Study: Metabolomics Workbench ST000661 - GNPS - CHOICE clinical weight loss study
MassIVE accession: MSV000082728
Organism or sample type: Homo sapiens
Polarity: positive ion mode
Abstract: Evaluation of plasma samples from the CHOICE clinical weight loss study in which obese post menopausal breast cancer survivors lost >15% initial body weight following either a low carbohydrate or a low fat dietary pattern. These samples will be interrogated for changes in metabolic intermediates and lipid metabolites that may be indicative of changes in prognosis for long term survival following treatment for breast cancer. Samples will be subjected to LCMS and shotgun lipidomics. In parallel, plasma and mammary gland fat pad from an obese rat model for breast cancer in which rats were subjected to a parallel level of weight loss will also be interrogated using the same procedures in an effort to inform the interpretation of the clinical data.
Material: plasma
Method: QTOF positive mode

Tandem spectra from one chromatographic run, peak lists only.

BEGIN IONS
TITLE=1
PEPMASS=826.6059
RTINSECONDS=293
808.6295 5
808.5823 100
767.5044 8
766.4460 4
741.5474 6
683.4550 4
632.1651 10
185.0750 7
184.0731 97
END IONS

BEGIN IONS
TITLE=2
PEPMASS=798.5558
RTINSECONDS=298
798.5659 100
796.0606 2
780.5522 13
740.5381 1
184.0743 17
END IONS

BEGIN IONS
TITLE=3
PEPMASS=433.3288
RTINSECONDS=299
433.3282 64
293.1818 23
239.0903 21
239.0025 78
195.0338 100
167.0559 21
155.0731 42
149.0235 84
85.1028 36
71.0891 31
END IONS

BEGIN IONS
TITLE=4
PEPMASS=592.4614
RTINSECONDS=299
592.4600 100
532.3312 19
104.1063 2
END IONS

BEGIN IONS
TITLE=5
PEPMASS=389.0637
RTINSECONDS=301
389.0665 5
371.0554 16
195.0365 100
134.9792 4
116.9687 35
END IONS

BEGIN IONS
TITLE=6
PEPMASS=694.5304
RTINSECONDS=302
665.0068 13
664.9772 16
654.4060 8
624.3976 10
602.9839 5
579.5344 100
492.4810 34
474.4649 34
448.7776 6
END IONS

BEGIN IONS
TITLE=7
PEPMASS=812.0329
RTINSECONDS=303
812.0309 15
780.9934 10
618.0389 31
617.9995 100
575.9622 5
531.9071 11
515.9030 4
441.9824 21
184.0725 6
END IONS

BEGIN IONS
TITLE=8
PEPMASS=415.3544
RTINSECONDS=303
415.3577 100
364.7588 11
355.7327 9
219.1378 7
205.1227 29
191.1075 32
177.0930 34
165.0854 8
161.0939 15
151.0767 60
END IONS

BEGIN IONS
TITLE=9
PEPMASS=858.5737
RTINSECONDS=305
858.5790 100
800.5872 8
800.5495 4
798.5023 4
798.4729 14
773.5071 14
518.4858 2
516.4723 2
184.0734 5
59.0651 2
END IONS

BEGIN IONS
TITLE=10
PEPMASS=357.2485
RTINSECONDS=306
357.2491 100
348.2430 23
338.9699 3
246.2196 4
239.1385 7
236.9816 7
236.2337 16
222.0175 16
162.9647 5
162.9504 28
END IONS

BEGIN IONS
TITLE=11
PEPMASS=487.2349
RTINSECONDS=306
487.2414 51
427.0361 5
427.0110 22
417.1600 100
361.0993 8
324.9084 8
305.0438 12
232.9840 19
147.0216 11
146.8744 7
END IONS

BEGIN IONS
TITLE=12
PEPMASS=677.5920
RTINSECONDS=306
186.0780 15
185.0765 33
184.0734 100
END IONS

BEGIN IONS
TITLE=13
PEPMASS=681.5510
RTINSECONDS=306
681.5510 100
639.3403 3
622.4746 31
621.3058 21
509.1873 13
498.4814 24
474.4625 4
468.4671 3
185.0782 6
184.0732 5
END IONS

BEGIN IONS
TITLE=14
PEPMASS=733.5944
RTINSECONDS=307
733.5851 14
675.5388 100
184.0734 31
END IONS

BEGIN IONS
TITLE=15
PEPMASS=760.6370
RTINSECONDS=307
760.6273 100
758.1852 2
198.0887 6
184.0722 39
86.0966 2
END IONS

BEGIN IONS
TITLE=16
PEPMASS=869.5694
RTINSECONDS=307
869.5695 20
675.5408 100
184.0738 27
END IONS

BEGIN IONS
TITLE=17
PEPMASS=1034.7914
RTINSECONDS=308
1034.7971 79
840.5755 9
697.5264 100
638.4508 23
514.4637 16
END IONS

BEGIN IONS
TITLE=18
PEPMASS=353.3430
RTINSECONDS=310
353.3403 70
293.0041 79
285.2808 8
270.1055 4
250.9938 8
232.9826 100
195.0409 7
148.8887 22
146.8739 22
69.0729 29
END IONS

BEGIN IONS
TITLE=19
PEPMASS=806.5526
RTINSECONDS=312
806.5535 100
724.5445 3
661.4656 15
650.4415 5
621.4339 3
606.4135 2
550.3489 3
537.3414 4
222.0886 2
184.0729 21
END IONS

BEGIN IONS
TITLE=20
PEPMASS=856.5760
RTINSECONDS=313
856.5693 100
838.5687 4
798.5669 6
798.5308 2
759.5159 3
753.5167 5
711.4893 4
698.4371 3
697.4628 2
184.0729 14
END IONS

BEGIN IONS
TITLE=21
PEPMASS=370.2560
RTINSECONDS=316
370.2566 100
361.2594 16
360.1228 7
262.2527 17
222.0196 9
184.0723 10
162.9476 35
118.9219 9
END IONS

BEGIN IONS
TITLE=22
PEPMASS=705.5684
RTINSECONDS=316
705.5638 100
703.3459 5
632.3312 2
219.1712 3
187.0806 3
186.0784 9
185.0779 11
184.0730 33
END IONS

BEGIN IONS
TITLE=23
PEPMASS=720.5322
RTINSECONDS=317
720.5351 100
691.0014 7
680.4371 5
650.4235 5
518.4922 11
500.4820 12
461.7898 3
280.2614 4
262.2549 2
184.0715 2
END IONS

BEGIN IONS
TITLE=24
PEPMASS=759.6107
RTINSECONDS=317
701.5609 100
184.0730 34
END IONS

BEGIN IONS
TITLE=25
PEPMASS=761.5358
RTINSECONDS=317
761.5417 100
731.5236 35
723.5477 45
703.5736 9
703.5556 34
664.4665 27
540.4799 17
444.2175 19
219.1737 16
184.0751 28
END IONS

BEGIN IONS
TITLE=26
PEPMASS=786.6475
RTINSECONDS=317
786.6467 100
784.1125 1
784.0334 1
768.5837 1
728.5186 8
723.5382 2
715.5719 5
185.0842 2
184.0727 17
86.0973 7
END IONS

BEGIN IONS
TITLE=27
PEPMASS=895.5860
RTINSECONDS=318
895.5873 20
701.5604 100
184.0735 18
END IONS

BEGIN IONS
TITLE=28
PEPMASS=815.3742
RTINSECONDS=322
815.3710 100
797.0997 6
797.0606 20
621.3469 17
621.0382 40
603.0339 31
427.0112 22
195.0361 73
184.0736 12
116.9670 6
END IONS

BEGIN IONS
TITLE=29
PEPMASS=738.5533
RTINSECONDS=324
738.5423 100
721.5332 4
721.5085 2
712.5471 4
711.5342 7
580.5328 4
528.4816 4
321.3058 3
184.0973 2
184.0738 21
END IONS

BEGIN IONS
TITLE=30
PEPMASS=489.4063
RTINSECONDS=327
195.0372 48
59.0692 13
59.0648 100
END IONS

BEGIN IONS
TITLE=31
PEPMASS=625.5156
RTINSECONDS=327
625.5190 100
339.2898 13
237.0833 1
203.1801 3
195.0785 1
195.0352 12
116.9691 1
81.0720 1
END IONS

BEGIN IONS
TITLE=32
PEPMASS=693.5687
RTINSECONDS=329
693.5586 100
187.0771 10
186.0771 9
185.0750 10
184.0735 35
124.9969 5
END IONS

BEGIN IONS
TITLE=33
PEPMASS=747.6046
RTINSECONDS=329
747.6030 100
729.5885 4
689.6062 3
689.5594 67
184.0733 68
124.9989 3
END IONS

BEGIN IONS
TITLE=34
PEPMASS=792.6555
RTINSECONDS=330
792.6580 28
774.5935 9
733.4128 100
609.4635 7
609.4322 17
512.2693 8
490.2834 7
310.3084 36
184.0736 49
162.9524 6
END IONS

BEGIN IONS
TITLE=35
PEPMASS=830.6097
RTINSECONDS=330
786.4918 23
772.5574 23
770.4994 16
674.4450 19
645.4373 84
634.4074 24
605.4109 33
604.4057 16
250.2544 26
184.0735 100
END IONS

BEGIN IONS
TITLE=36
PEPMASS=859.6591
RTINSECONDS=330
859.6619 100
799.5283 2
777.5333 4
776.5173 1
762.5079 1
762.0198 2
752.5166 1
717.4584 1
184.0727 17
86.0996 1
END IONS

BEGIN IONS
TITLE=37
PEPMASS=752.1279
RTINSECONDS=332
731.5419 28
731.5211 15
693.4763 47
693.4490 72
569.4543 100
567.5063 9
450.2998 15
185.0784 24
184.0729 78
146.9806 7
END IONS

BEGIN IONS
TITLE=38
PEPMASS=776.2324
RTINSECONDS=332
776.2336 100
730.5422 14
503.1060 18
445.1183 25
429.0883 18
371.1005 44
355.0708 38
341.0181 19
281.0500 18
266.9982 7
END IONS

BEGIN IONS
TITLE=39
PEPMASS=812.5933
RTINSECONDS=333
812.5883 22
754.5372 100
752.5185 5
184.0729 20
END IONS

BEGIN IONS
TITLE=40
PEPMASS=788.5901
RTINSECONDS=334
788.5903 23
730.5375 100
184.0728 18
END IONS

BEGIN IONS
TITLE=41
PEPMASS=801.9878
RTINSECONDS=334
784.5263 17
743.5601 5
219.1738 100
203.1418 6
184.0732 28
END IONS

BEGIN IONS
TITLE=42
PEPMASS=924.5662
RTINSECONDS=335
924.5660 27
730.5371 100
184.0732 11
END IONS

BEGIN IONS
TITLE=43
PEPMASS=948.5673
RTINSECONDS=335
948.5717 27
754.5396 100
184.0723 13
END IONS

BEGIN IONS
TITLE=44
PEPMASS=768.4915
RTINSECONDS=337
768.5007 100
709.4241 15
547.4901 2
310.3292 1
310.3116 5
184.0733 23
162.9550 1
END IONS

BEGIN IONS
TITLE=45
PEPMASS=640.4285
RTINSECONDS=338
640.4255 44
623.3225 15
429.3672 14
195.0346 100
165.0910 32
116.9682 11
END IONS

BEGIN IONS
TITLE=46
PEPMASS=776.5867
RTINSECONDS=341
774.1033 21
718.5382 90
717.4985 27
717.4417 15
593.5020 22
593.4628 41
503.3425 31
477.3107 19
476.3171 20
184.0745 100
END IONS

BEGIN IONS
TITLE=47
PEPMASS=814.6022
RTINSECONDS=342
814.6020 13
756.5544 100
755.4617 8
631.4719 6
184.0734 18
END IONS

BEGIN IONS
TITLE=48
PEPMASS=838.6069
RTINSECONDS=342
838.6025 18
780.5537 100
578.5242 9
184.0740 19
END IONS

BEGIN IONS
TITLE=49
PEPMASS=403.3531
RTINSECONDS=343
403.3588 100
385.3479 13
245.1950 5
151.0745 4
137.0603 56
135.0826 6
133.0984 5
109.0752 3
109.0664 7
83.0153 4
END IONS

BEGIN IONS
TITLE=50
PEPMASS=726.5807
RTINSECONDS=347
667.4860 100
666.4777 12
543.4931 65
542.4886 12
END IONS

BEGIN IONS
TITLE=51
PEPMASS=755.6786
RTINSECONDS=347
737.6119 4
667.5076 4
185.0756 19
184.0727 100
END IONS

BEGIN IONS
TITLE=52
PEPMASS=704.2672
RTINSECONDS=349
685.5643 4
184.0742 100
125.0006 6
END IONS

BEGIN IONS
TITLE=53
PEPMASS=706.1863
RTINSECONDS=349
687.5631 4
186.0778 16
185.0771 35
184.0738 100
125.0000 5
END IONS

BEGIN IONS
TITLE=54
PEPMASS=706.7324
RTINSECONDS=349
187.0812 5
186.0782 33
185.0773 39
184.0742 100
END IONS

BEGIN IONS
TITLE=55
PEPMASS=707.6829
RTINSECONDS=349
705.3015 4
187.0806 11
186.0783 38
185.0764 36
184.0738 100
END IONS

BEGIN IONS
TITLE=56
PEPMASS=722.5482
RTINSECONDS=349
722.5503 100
720.2410 2
693.0078 11
682.4627 2
682.4382 3
520.5093 11
502.4990 9
280.2639 2
185.0755 3
184.0728 4
END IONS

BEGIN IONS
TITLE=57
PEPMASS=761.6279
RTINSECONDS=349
703.5726 100
666.4775 8
542.4882 9
184.0732 35
END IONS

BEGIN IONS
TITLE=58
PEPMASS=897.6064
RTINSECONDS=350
897.5980 10
703.5735 100
184.0734 24
END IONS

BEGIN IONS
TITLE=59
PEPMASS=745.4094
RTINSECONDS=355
185.0765 14
184.0734 100
END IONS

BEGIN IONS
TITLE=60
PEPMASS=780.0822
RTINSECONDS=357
756.0791 9
754.5652 7
751.5942 20
720.4609 29
596.4637 33
595.4757 18
478.3241 7
185.0759 11
184.0740 100
104.1126 9
END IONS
